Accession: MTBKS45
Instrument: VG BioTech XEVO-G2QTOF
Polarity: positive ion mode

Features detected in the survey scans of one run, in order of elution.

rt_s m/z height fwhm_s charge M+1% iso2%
45 462.851 4.4e2 1 - - -
45 82.014 4.6e2 3 - - -
45 445.883 4.2e2 1 - - -
45 219.898 4.2e2 2 - - -
45 68.985 4.0e2 1 - - -
45 115.108 3.7e2 2 - - -
45 134.000 4.8e2 1 - - -
45 400.908 4.8e2 1 - - -
45 94.046 4.4e2 2 - - -
45 702.794 4.5e2 1 - - -
45 220.943 3.4e2 1 - - -
45 604.802 4.3e2 1 - - -
45 313.925 6.9e2 2 - - -
45 70.014 3.5e2 1 - - -
45 315.871 3.3e2 1 - - -
45 216.914 3.3e2 1 - - -
46 429.844 4.5e2 1 - - -
46 247.892 4.1e2 1 - - -
46 330.891 5.4e2 1 - - -
46 247.895 4.7e2 1 - - -
46 230.891 6.9e2 2 - - -
46 158.962 5.4e2 1 1 18 -
46 147.114 4.8e2 2 - - -
46 148.975 3.3e2 1 - - -
46 130.088 6.2e2 2 - - -
46 350.889 4.4e2 1 - - -
46 450.824 7.1e2 1 - - -
46 466.804 3.7e2 1 - - -
47 366.863 7.2e2 1 - - -
47 382.836 3.7e2 1 - - -
47 255.948 3.4e2 0 - - -
47 466.797 4.1e2 1 - - -
47 238.904 3.7e2 1 1 20 -
47 552.760 3.6e2 1 - - -
47 252.886 5.0e2 1 - - -
47 422.808 3.6e2 1 - - -
47 223.030 3.4e2 1 - - -
47 340.837 3.2e2 1 - - -
47 490.788 7.0e2 1 - - -
47 506.768 5.3e2 1 - - -
47 472.814 5.3e2 2 1 22 -
47 352.818 3.8e2 1 - - -
47 656.709 4.9e2 1 - - -
47 588.728 4.6e2 2 - - -
47 164.074 6.7e2 2 - - -
47 223.025 4.9e2 2 - - -
47 864.601 3.6e2 2 - - -
48 740.673 3.9e2 2 - - -
48 360.834 3.7e2 2 - - -
48 826.632 3.2e2 1 - - -
48 102.056 5.9e2 3 - - -
48 462.774 4.7e2 1 - - -
48 459.773 4.6e2 1 - - -
48 164.077 4.3e2 1 - - -
48 204.870 4.1e2 1 - - -
48 712.659 4.0e2 1 - - -
48 778.649 3.8e2 1 - - -
48 796.611 3.5e2 1 - - -
48 710.656 7.2e2 2 - - -
48 510.784 6.5e2 2 - - -
48 426.822 6.2e2 2 - - -
48 490.797 3.9e2 1 - - -
48 1031.528 3.3e2 1 - - -
48 572.756 6.9e2 2 - - -
48 376.807 5.3e2 2 - - -
48 862.608 4.3e2 2 - - -
48 880.576 4.0e2 1 - - -
48 546.727 7.0e2 2 - - -
48 258.903 3.2e2 1 - - -
48 946.551 3.2e2 0 - - -
48 251.030 7.1e2 2 - - -
48 210.883 4.5e2 2 - - -
48 794.622 3.5e2 2 - - -
48 399.915 3.3e2 1 - - -
49 628.693 6.1e2 2 - - -
49 626.676 3.6e2 2 - - -
49 572.748 5.2e2 2 - - -
49 694.689 3.8e2 1 - - -
49 878.583 3.8e2 0 - - -
49 672.684 3.6e2 1 - - -
49 612.724 3.5e2 2 - - -
49 188.175 3.5e2 1 - - -
49 626.699 4.5e2 1 - - -
49 588.738 3.4e2 1 - - -
49 404.831 3.8e2 1 - - -
49 322.868 6.6e2 1 - - -
50 151.951 4.8e2 1 - - -
50 105.111 5.2e2 2 - - -
50 265.921 3.7e2 1 - - -
50 349.893 3.3e2 1 1 34 -
50 395.880 4.0e2 1 - - -
50 458.776 3.9e2 1 - - -
50 128.019 5.7e2 2 - - -
50 110.072 4.5e2 3 - - -
50 210.970 4.3e2 2 - - -
50 292.937 3.7e2 2 - - -
50 151.036 5.9e2 1 - - -
51 392.997 3.6e2 0 - - -
51 382.084 4.7e2 1 - - -
51 304.151 7.4e2 3 1 19 -
